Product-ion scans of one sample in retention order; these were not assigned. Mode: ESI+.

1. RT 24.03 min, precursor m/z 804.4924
[103.057, 51]; [105.069, 981]; [106.072, 209]; [121.063, 84]; [122.064, 35]; [133.090, 96]; [303.133, 22]; [340.207, 28]; [373.218, 112]; [374.215, 72]
[402.259, 29]; [417.248, 26]; [418.244, 39]; [505.286, 56]; [683.407, 85]; [684.393, 106]; [787.464, 287]; [787.720, 24]; [788.460, 387]; [789.479, 95]
[790.511, 29]; [804.496, 1000]

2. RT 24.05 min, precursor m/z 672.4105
[105.067, 932]; [304.050, 63]; [329.256, 71]; [343.131, 109]; [359.220, 67]; [373.218, 119]; [403.219, 83]; [425.256, 104]; [426.260, 107]; [447.248, 118]
[507.279, 130]; [551.327, 404]; [552.330, 115]; [561.316, 85]; [632.258, 74]; [653.491, 70]; [655.389, 625]; [656.394, 288]; [657.364, 64]; [669.426, 139]
[670.413, 92]; [672.405, 1000]

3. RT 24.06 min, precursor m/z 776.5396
[111.121, 296]; [121.021, 321]; [121.098, 371]; [275.268, 623]; [276.142, 365]; [281.205, 327]; [287.166, 472]; [308.720, 346]; [339.338, 296]; [375.792, 434]
[381.341, 296]; [397.248, 1000]; [407.307, 403]; [419.221, 340]; [436.747, 289]; [449.765, 302]; [544.175, 346]; [641.447, 327]; [745.374, 333]; [760.029, 415]
[760.501, 321]; [768.888, 327]

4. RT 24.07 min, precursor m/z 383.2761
[105.033, 169]; [107.086, 161]; [118.059, 127]; [130.039, 124]; [134.045, 154]; [141.067, 150]; [147.076, 169]; [232.101, 139]; [264.156, 142]; [271.157, 169]
[275.146, 127]; [277.092, 183]; [284.161, 124]; [303.196, 180]; [329.235, 187]; [343.130, 1000]; [348.313, 169]; [357.810, 183]; [365.347, 198]; [367.232, 161]
[380.228, 150]; [381.256, 360]

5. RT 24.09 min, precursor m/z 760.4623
[103.049, 45]; [105.070, 611]; [106.081, 36]; [121.068, 37]; [133.085, 50]; [147.078, 17]; [265.164, 24]; [309.198, 29]; [313.181, 23]; [329.193, 23]
[353.217, 22]; [373.218, 85]; [461.289, 17]; [535.300, 21]; [549.327, 17]; [639.369, 176]; [640.377, 67]; [743.438, 405]; [744.437, 229]; [745.440, 53]
[746.447, 23]; [760.463, 1000]

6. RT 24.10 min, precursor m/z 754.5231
[95.079, 322]; [255.838, 246]; [275.272, 455]; [280.130, 337]; [307.253, 258]; [327.189, 322]; [340.188, 314]; [343.124, 462]; [353.761, 250]; [362.159, 371]
[381.335, 235]; [425.364, 250]; [427.361, 261]; [506.264, 242]; [513.374, 261]; [557.420, 303]; [667.331, 242]; [737.003, 606]; [737.497, 458]; [737.992, 386]
[747.416, 246]; [752.517, 1000]

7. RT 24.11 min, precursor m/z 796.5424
[104.952, 85]; [119.856, 90]; [133.084, 93]; [135.104, 77]; [333.201, 75]; [337.398, 75]; [343.121, 109]; [365.133, 67]; [403.774, 82]; [417.209, 77]
[417.289, 64]; [444.194, 69]; [457.285, 91]; [513.339, 107]; [659.289, 69]; [663.267, 128]; [692.518, 67]; [696.241, 70]; [779.493, 88]; [780.502, 207]
[781.543, 115]; [796.538, 1000]

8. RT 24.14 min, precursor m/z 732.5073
[111.116, 513]; [133.088, 383]; [275.286, 404]; [283.178, 451]; [295.698, 544]; [296.192, 363]; [337.299, 871]; [343.129, 720]; [353.785, 389]; [365.125, 363]
[370.240, 435]; [371.234, 731]; [372.232, 383]; [469.382, 363]; [503.306, 383]; [547.358, 378]; [573.517, 404]; [591.536, 1000]; [714.520, 415]; [715.003, 539]
[715.499, 860]; [715.992, 591]

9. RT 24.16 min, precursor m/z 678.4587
[95.082, 176]; [119.090, 217]; [270.027, 259]; [270.321, 183]; [276.132, 193]; [289.086, 193]; [290.106, 193]; [316.100, 186]; [317.169, 193]; [343.224, 210]
[382.387, 186]; [385.138, 190]; [397.274, 217]; [402.144, 197]; [413.258, 183]; [418.229, 224]; [517.165, 186]; [537.485, 1000]; [538.533, 241]; [539.475, 293]
[542.193, 252]; [643.409, 214]

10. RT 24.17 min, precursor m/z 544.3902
[97.110, 85]; [270.045, 124]; [289.178, 88]; [292.064, 453]; [293.056, 83]; [297.161, 103]; [321.238, 108]; [335.244, 85]; [365.134, 154]; [371.243, 93]
[397.264, 174]; [407.278, 91]; [409.312, 81]; [424.196, 85]; [441.263, 98]; [458.312, 96]; [459.294, 149]; [493.340, 86]; [527.431, 119]; [529.339, 151]
[541.442, 138]; [542.476, 1000]

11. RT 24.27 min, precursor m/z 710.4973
[95.084, 222]; [109.100, 82]; [133.086, 223]; [265.163, 100]; [274.176, 91]; [277.232, 75]; [295.686, 95]; [309.195, 88]; [316.116, 311]; [321.144, 88]
[337.306, 114]; [353.775, 111]; [399.246, 97]; [400.256, 78]; [421.232, 262]; [691.464, 255]; [692.468, 135]; [692.974, 105]; [693.478, 152]; [693.981, 88]
[708.487, 1000]; [710.490, 267]

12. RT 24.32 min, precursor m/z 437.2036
[91.050, 1000]; [108.078, 866]; [117.068, 597]; [131.083, 585]; [273.107, 463]; [295.242, 610]; [307.169, 634]; [334.268, 683]; [345.237, 488]; [354.200, 537]
[367.280, 878]; [381.190, 561]; [391.155, 451]; [401.309, 476]; [402.134, 463]; [402.908, 476]; [403.303, 647]; [412.198, 500]; [419.312, 500]; [421.272, 573]
[435.221, 549]; [435.352, 512]

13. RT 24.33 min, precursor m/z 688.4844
[95.081, 565]; [107.080, 319]; [133.081, 561]; [265.158, 568]; [275.273, 344]; [287.211, 593]; [288.215, 674]; [295.685, 319]; [296.194, 509]; [309.172, 344]
[337.309, 849]; [381.336, 593]; [397.317, 344]; [399.249, 653]; [421.225, 1000]; [425.354, 382]; [441.274, 305]; [443.066, 309]; [546.841, 410]; [547.323, 305]
[617.386, 295]; [670.959, 372]

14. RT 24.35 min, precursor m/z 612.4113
[133.112, 260]; [152.017, 260]; [277.170, 260]; [291.236, 1000]; [291.728, 238]; [293.239, 323]; [306.161, 251]; [311.184, 238]; [312.194, 247]; [314.125, 233]
[316.109, 520]; [327.201, 256]; [343.128, 520]; [343.219, 372]; [378.745, 296]; [379.101, 233]; [393.700, 242]; [502.372, 233]; [576.396, 292]; [597.321, 242]
[599.424, 251]; [610.455, 646]

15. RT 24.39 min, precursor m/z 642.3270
[130.038, 118]; [132.099, 97]; [282.183, 160]; [300.193, 875]; [301.197, 103]; [309.186, 122]; [326.209, 89]; [328.212, 109]; [340.219, 112]; [343.132, 1000]
[344.135, 337]; [359.114, 79]; [384.161, 114]; [388.151, 79]; [394.094, 290]; [395.265, 103]; [399.254, 218]; [413.308, 77]; [459.118, 122]; [572.199, 104]
[572.333, 105]; [639.364, 99]

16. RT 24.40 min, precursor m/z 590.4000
[98.006, 133]; [107.096, 136]; [111.107, 149]; [131.077, 131]; [133.083, 251]; [268.093, 128]; [270.044, 297]; [283.173, 164]; [291.231, 1000]; [310.047, 123]
[310.193, 138]; [327.196, 144]; [336.258, 146]; [343.127, 146]; [344.129, 144]; [394.320, 128]; [396.163, 136]; [424.304, 154]; [439.104, 126]; [441.317, 131]
[447.266, 210]; [588.395, 161]

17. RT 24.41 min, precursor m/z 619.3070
[260.139, 50]; [277.229, 68]; [278.224, 75]; [283.158, 53]; [292.216, 58]; [309.193, 71]; [316.120, 66]; [321.147, 1000]; [322.155, 88]; [327.193, 88]
[339.158, 59]; [343.136, 49]; [362.179, 272]; [363.189, 67]; [365.267, 67]; [421.152, 71]; [474.282, 49]; [491.275, 159]; [603.407, 333]; [604.401, 157]
[605.397, 60]; [617.431, 50]

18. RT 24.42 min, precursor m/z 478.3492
[97.025, 110]; [105.066, 207]; [113.066, 179]; [117.084, 117]; [119.085, 133]; [123.086, 133]; [309.189, 148]; [312.034, 133]; [331.172, 128]; [343.128, 1000]
[353.217, 186]; [363.288, 122]; [397.264, 140]; [399.337, 120]; [409.302, 191]; [410.268, 112]; [414.330, 128]; [427.315, 510]; [432.121, 138]; [443.328, 135]
[445.281, 171]; [476.196, 125]

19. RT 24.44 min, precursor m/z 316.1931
[94.045, 704]; [107.079, 676]; [109.070, 704]; [120.065, 310]; [121.099, 578]; [137.048, 549]; [141.117, 591]; [148.054, 634]; [149.075, 394]; [178.156, 254]
[271.718, 690]; [278.192, 437]; [279.210, 155]; [280.180, 578]; [283.222, 183]; [283.705, 141]; [283.895, 183]; [284.089, 1000]; [290.855, 197]; [296.345, 268]
[302.099, 591]; [314.230, 479]

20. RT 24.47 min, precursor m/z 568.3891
[105.068, 510]; [118.055, 337]; [121.060, 413]; [133.091, 235]; [254.154, 271]; [263.230, 260]; [267.171, 439]; [270.031, 525]; [291.228, 1000]; [295.691, 235]
[299.149, 235]; [309.231, 428]; [311.978, 255]; [335.243, 428]; [353.220, 377]; [431.285, 301]; [511.376, 275]; [530.347, 322]; [533.210, 240]; [566.249, 240]
[566.374, 377]; [566.480, 255]

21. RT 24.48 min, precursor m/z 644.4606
[95.083, 457]; [107.084, 140]; [109.100, 280]; [275.274, 142]; [282.183, 229]; [300.194, 1000]; [301.202, 146]; [337.324, 128]; [343.127, 295]; [348.095, 172]
[353.217, 176]; [366.115, 148]; [376.093, 256]; [381.338, 135]; [387.143, 112]; [394.100, 363]; [413.275, 302]; [459.141, 197]; [572.206, 208]; [585.794, 130]
[608.383, 112]; [642.323, 116]

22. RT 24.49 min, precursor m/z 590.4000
[89.033, 445]; [95.083, 401]; [122.068, 280]; [130.035, 571]; [130.962, 264]; [131.055, 264]; [265.170, 714]; [271.164, 297]; [273.076, 275]; [290.048, 275]
[291.224, 1000]; [292.247, 264]; [293.209, 489]; [299.185, 368]; [315.209, 269]; [335.266, 588]; [343.199, 275]; [352.766, 275]; [371.217, 379]; [397.238, 736]
[459.267, 406]; [588.348, 494]

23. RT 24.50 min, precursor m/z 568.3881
[103.053, 140]; [105.061, 128]; [117.066, 107]; [119.095, 93]; [121.061, 164]; [125.083, 89]; [133.079, 279]; [270.026, 326]; [291.230, 1000]; [292.230, 191]
[333.243, 128]; [335.246, 137]; [353.218, 168]; [370.216, 164]; [376.160, 86]; [380.239, 89]; [412.101, 113]; [414.309, 146]; [469.324, 128]; [473.263, 93]
[538.496, 87]; [547.343, 160]

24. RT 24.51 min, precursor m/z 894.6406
[107.072, 561]; [110.068, 385]; [121.058, 835]; [126.061, 505]; [283.210, 385]; [291.226, 428]; [302.182, 494]; [341.274, 450]; [343.118, 439]; [343.288, 472]
[353.745, 406]; [396.263, 472]; [485.094, 637]; [494.160, 604]; [514.135, 561]; [579.231, 517]; [581.270, 912]; [611.193, 417]; [754.613, 571]; [819.530, 396]
[879.496, 396]; [881.562, 1000]

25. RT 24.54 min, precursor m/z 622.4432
[91.047, 207]; [95.085, 270]; [107.084, 179]; [109.108, 400]; [117.088, 229]; [133.086, 225]; [293.280, 404]; [303.200, 252]; [309.191, 308]; [321.155, 566]
[322.145, 227]; [323.163, 225]; [325.197, 352]; [337.302, 245]; [353.227, 493]; [425.359, 187]; [491.281, 260]; [492.279, 193]; [557.449, 179]; [603.416, 1000]
[604.414, 568]; [620.436, 895]

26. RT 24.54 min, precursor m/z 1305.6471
[300.195, 26]; [301.192, 12]; [413.274, 25]; [459.133, 10]; [460.129, 8]; [518.291, 8]; [573.232, 8]; [653.826, 9]; [663.273, 18]; [810.352, 10]
[872.389, 20]; [873.408, 18]; [893.372, 10]; [985.482, 11]; [986.470, 11]; [1192.559, 64]; [1193.581, 41]; [1194.621, 10]; [1284.684, 16]; [1285.696, 23]
[1286.680, 18]; [1305.652, 1000]

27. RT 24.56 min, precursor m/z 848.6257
[117.093, 356]; [124.117, 182]; [127.014, 167]; [287.264, 348]; [301.224, 167]; [334.261, 178]; [338.225, 178]; [343.133, 920]; [349.272, 318]; [350.254, 167]
[353.194, 201]; [371.093, 333]; [390.170, 174]; [407.315, 367]; [421.241, 178]; [540.315, 193]; [761.588, 186]; [831.561, 170]; [832.628, 769]; [833.603, 1000]
[834.604, 428]; [848.638, 958]

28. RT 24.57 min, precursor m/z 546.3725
[105.072, 187]; [117.062, 159]; [121.063, 407]; [132.092, 232]; [133.094, 494]; [273.214, 248]; [289.220, 227]; [291.226, 1000]; [292.232, 223]; [299.189, 185]
[309.194, 276]; [327.200, 152]; [333.236, 386]; [335.115, 187]; [335.249, 229]; [359.193, 194]; [385.229, 143]; [426.216, 152]; [431.243, 131]; [451.231, 171]
[459.261, 204]; [544.267, 155]

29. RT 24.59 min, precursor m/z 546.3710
[91.047, 127]; [107.065, 129]; [119.104, 107]; [121.063, 846]; [133.086, 566]; [265.170, 154]; [289.240, 175]; [291.230, 1000]; [292.222, 398]; [309.203, 186]
[315.184, 188]; [317.245, 234]; [335.254, 141]; [336.255, 148]; [353.209, 252]; [359.196, 179]; [389.137, 125]; [397.240, 214]; [441.273, 118]; [459.267, 209]
[490.298, 146]; [544.300, 141]

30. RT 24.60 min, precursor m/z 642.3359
[282.176, 131]; [300.191, 1000]; [301.196, 184]; [322.072, 106]; [337.306, 70]; [343.128, 347]; [344.131, 139]; [348.096, 86]; [349.100, 77]; [366.117, 120]
[376.096, 129]; [377.113, 88]; [387.147, 106]; [394.106, 351]; [395.100, 107]; [395.266, 94]; [413.277, 295]; [431.134, 94]; [449.139, 71]; [459.129, 307]
[572.216, 163]; [585.785, 113]

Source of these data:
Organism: Bacteria (unidentified marine isolate)
Mass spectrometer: micrOTOF-Q II
Extract: ethyl acetate
Medium: A1 liquid medium
Method: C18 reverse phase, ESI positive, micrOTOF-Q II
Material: bacterial culture extract
Insecticidal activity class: C
Project: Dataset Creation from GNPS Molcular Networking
